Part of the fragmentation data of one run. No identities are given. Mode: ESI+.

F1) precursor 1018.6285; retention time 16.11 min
413.205 2
511.146 1
531.388 74
532.312 100
559.210 1
571.201 5
573.278 1
628.706 3
714.507 1
845.138 2
906.544 1
920.640 1
957.848 3
961.632 2
962.487 3
1018.641 66

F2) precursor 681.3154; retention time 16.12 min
195.100 100
253.174 11
430.225 4
432.096 5
545.557 15
561.758 15
576.722 3
632.376 15
663.601 39
664.539 81
672.625 9

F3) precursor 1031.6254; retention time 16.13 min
166.976 6
311.738 6
338.272 6
350.699 6
375.153 30
387.070 6
431.210 11
469.856 6
481.981 6
504.303 11
563.221 9
642.857 6
673.833 6
675.781 7
807.214 8
847.487 7
864.302 8
905.873 8
919.369 25
920.366 17
974.504 7
975.433 100
976.431 45
1024.711 7

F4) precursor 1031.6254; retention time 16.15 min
461.257 1
489.281 2
527.235 3
529.200 4
530.385 2
531.148 1
541.504 1
545.141 6
545.954 1
845.579 2
919.438 4
920.400 5
963.625 1
971.615 1
973.508 3
974.575 45
975.490 100
976.549 32
1009.586 1
1012.466 1
1013.646 2
1014.554 2
1015.544 1
1019.140 1
1022.751 1

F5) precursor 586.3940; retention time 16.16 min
177.076 4
185.066 2
255.125 3
390.282 3
405.139 2
431.349 7
439.488 5
440.512 2
481.375 2
487.280 36
488.372 8
501.363 4
510.294 3
524.663 3
525.386 7
526.305 77
527.438 9
528.833 5
530.197 11
531.133 7
544.351 6
545.298 42
546.370 3
551.539 3
563.357 2
568.650 11
569.570 100
570.614 2

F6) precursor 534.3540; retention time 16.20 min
130.830 1
195.001 3
214.915 2
235.915 2
240.145 2
245.090 2
271.705 1
298.212 1
320.107 4
321.110 2
357.801 1
375.169 16
376.171 69
377.173 92
429.197 2
431.224 8
432.231 45
433.235 100
468.039 2
487.253 1
488.293 6
489.296 47
504.322 2
534.353 10

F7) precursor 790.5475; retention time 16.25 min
177.062 2
229.188 1
337.146 1
383.108 1
494.377 2
509.189 2
532.448 1
591.364 6
603.533 2
605.541 100
687.230 1
692.608 2
728.765 1
730.976 2
762.986 2
772.516 8
773.588 51

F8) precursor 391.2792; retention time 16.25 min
105.033 1
129.008 1
133.084 2
147.018 2
149.021 44
161.034 100
167.032 4
175.013 4
179.044 32
193.098 5
231.074 1
239.042 1
241.059 5
255.074 1
313.154 3
335.040 53
375.152 1

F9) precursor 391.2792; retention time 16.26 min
160.991 14
177.072 1
179.114 2
195.110 8
241.124 2
285.324 3
335.015 100
336.071 2

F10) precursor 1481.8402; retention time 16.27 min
531.297 61
546.785 8
605.521 21
627.314 23
996.319 45
1063.714 61
1074.828 21
1096.591 5
1114.787 11
1124.362 13
1139.366 32
1198.222 50
1267.966 16
1326.510 100
1329.175 65
1372.461 10
1382.767 32
1394.533 29
1401.494 47
1409.390 21
1412.373 15
1422.552 35
1423.327 67
1425.527 60
1438.897 35
1464.464 61
1476.736 99

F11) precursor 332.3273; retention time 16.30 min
91.053 1
117.068 1
119.084 87
212.234 33
214.249 1
332.327 100

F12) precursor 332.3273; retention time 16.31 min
119.045 32
212.163 82
213.013 1
214.217 3
290.306 1
332.329 100

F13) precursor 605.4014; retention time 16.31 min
95.084 100
95.920 7
97.100 47
109.100 79
111.116 34
118.121 10
121.099 25
123.115 42
135.115 33
137.130 20
149.130 17
165.161 11
247.238 19
249.254 11
265.248 69
267.264 30
296.169 8
314.081 8
375.156 20
509.275 12
528.245 9
581.576 9
605.398 8

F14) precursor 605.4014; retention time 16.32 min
265.216 7
267.222 2
321.311 2
335.251 1
459.282 1
508.690 1
509.416 4
519.511 1
529.190 1
545.274 4
546.416 23
547.364 100
548.123 2
549.158 2
560.609 1
562.360 2
569.588 1
570.621 1
573.300 1
587.433 7
588.297 8
596.710 2
597.455 1

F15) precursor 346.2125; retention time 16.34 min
117.014 4
169.010 4
185.103 3
198.064 7
207.160 78
217.188 3
220.194 3
233.146 31
261.072 4
269.237 5
272.035 5
285.208 4
292.769 3
303.897 11
305.039 3
311.239 100
312.230 3
318.197 9
328.279 15
329.197 31

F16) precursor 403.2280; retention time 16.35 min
165.159 1
177.075 1
197.136 1
217.140 1
221.071 1
222.264 2
237.215 5
261.248 3
269.195 2
272.069 3
273.229 3
283.323 6
296.236 2
312.907 2
323.380 1
329.133 100
339.219 3
341.231 6
343.249 4
347.361 4
361.283 8
371.195 12
373.202 2
384.469 7
385.228 13
388.101 3

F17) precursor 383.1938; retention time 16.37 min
91.095 3
133.825 3
175.163 3
179.186 3
217.258 4
243.306 6
253.145 6
262.106 3
263.140 8
265.113 7
271.151 8
273.080 4
284.192 4
299.275 3
320.274 12
323.123 21
327.089 6
338.361 9
339.157 8
347.334 14
351.174 100
365.203 95
366.207 8
374.191 5

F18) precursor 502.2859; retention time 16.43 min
361.244 100
484.265 11
485.343 31

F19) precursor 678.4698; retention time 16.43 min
117.089 3
119.048 2
121.063 23
131.068 7
133.084 100
135.078 5
147.078 18
149.094 14
163.109 8
165.089 24
167.105 2
175.094 4
177.110 18
184.071 4
191.104 5
193.119 5
209.114 9
211.130 1
221.136 2
235.130 2
245.185 2
247.202 46
273.217 5
289.212 1
289.249 3
291.228 72
317.247 2
335.253 3

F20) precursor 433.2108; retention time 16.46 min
105.108 22
193.103 2
209.038 6
210.927 11
223.175 3
243.230 3
271.254 4
273.209 8
279.131 4
281.085 3
309.164 27
313.219 4
318.946 21
320.177 5
320.948 100
322.011 5
322.902 85
335.234 6
336.228 3
337.292 31
355.186 4
375.333 3
376.169 7
377.090 40
397.187 3
415.274 74
416.078 4
424.924 3

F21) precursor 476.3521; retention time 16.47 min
97.100 4
99.043 5
101.082 10
109.100 7
125.094 5
130.085 33
136.998 7
155.008 10
171.135 5
199.130 100
205.128 73
213.145 8
214.177 9
215.125 81
218.135 58
229.140 7
232.151 9
241.177 3
246.166 8
255.192 8
257.171 4
260.182 10
271.186 9
274.197 7
285.202 4
318.223 15
334.218 5
431.169 7

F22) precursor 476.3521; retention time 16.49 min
171.125 10
199.088 52
205.077 36
214.139 10
215.095 55
218.139 7
229.173 7
255.291 5
271.223 6
274.223 7
288.225 10
289.244 41
290.241 7
311.242 11
317.318 10
318.208 74
332.327 7
334.252 50
340.367 9
345.302 7
362.301 6
390.409 6
430.432 58
431.200 100
432.229 5
459.386 14
474.328 10
476.346 6

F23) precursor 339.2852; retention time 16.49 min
93.069 4
95.084 16
97.064 3
97.100 12
105.032 3
107.084 6
109.100 12
111.079 2
111.115 6
121.100 16
123.115 6
125.094 3
135.115 15
137.131 2
139.110 3
149.130 9
151.146 2
153.125 3
163.146 4
165.029 5
165.162 2
167.140 2
177.161 2
227.080 3
247.239 5
265.249 6
283.142 13
339.285 100

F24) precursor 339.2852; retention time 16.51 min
81.058 11
83.114 5
107.069 4
109.127 8
111.040 6
121.094 15
123.121 6
135.011 22
138.933 4
145.130 4
149.132 18
151.151 9
163.190 10
165.187 5
167.134 5
177.187 4
191.210 7
205.077 4
247.180 50
261.170 4
265.172 100
281.183 4
283.059 90
293.282 5
303.286 11
307.373 4
321.199 58
322.179 4

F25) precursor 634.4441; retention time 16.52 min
117.090 1
121.063 23
131.069 6
133.084 100
135.079 3
147.078 14
149.094 8
163.110 4
165.089 24
167.104 2
173.093 1
175.094 3
177.110 23
191.104 5
193.120 4
207.135 1
209.114 10
211.130 3
221.135 4
235.130 2
245.187 2
247.202 46
255.154 2
273.217 6
289.249 3
291.228 73
335.253 5
491.277 2

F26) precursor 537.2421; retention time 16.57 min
149.043 87
150.042 22
167.054 13
168.054 8
184.071 15
221.082 13
222.083 11
223.061 16
236.838 6
281.047 85
282.048 67
299.057 100
300.058 95
302.786 7
322.913 9
326.271 8
327.157 7
327.957 8
342.013 9
344.970 19
345.970 29
359.023 20
360.023 16
360.834 9
415.029 22
416.032 82
419.845 29
478.857 32

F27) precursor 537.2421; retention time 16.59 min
184.051 3
209.012 2
280.995 8
282.161 10
299.302 2
327.151 2
339.169 2
341.218 2
365.360 3
423.277 2
436.997 2
439.663 2
444.444 2
452.099 2
453.197 5
477.300 8
477.988 2
479.190 15
496.209 2
501.755 3
503.051 2
504.120 30
505.378 2
507.140 3
518.573 5
519.354 20
520.151 100
528.375 19

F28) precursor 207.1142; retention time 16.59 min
91.053 100
129.068 51
178.075 1
179.083 2
207.114 31

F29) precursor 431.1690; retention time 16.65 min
159.053 3
208.998 1
213.167 2
215.107 13
223.027 3
241.193 15
243.103 7
271.179 32
279.092 14
311.307 1
318.991 24
320.923 14
335.169 100
353.200 8
375.135 92
413.373 1

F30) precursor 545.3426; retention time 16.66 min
168.081 5
184.061 50
185.045 3
215.180 18
255.237 20
256.250 4
369.322 3
398.290 3
411.216 3
419.219 3
449.008 4
453.281 3
461.066 3
482.364 3
485.310 100
486.402 5
487.250 6
488.299 11
489.251 5
500.122 5
508.271 3
509.269 5
515.546 4
526.343 50
527.385 64
528.390 8
536.609 5
545.337 46

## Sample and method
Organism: Homo sapiens
Acquired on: LTQ Orbitrap Velos
Study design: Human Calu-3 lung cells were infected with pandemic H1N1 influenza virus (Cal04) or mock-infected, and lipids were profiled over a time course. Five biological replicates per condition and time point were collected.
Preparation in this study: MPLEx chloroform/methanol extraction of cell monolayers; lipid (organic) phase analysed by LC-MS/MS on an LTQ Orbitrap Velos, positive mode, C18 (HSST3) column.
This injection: treatment: pandemic H1N1 influenza virus (Cal04); material: cultured lung cells, lipid extract; extract: MPLEx chloroform/methanol, organic phase (lipids); method: lipidomics LC-MS/MS, positive mode, C18 column, LTQ Orbitrap Velos; strain: Calu-3; time: 24 h
Dataset: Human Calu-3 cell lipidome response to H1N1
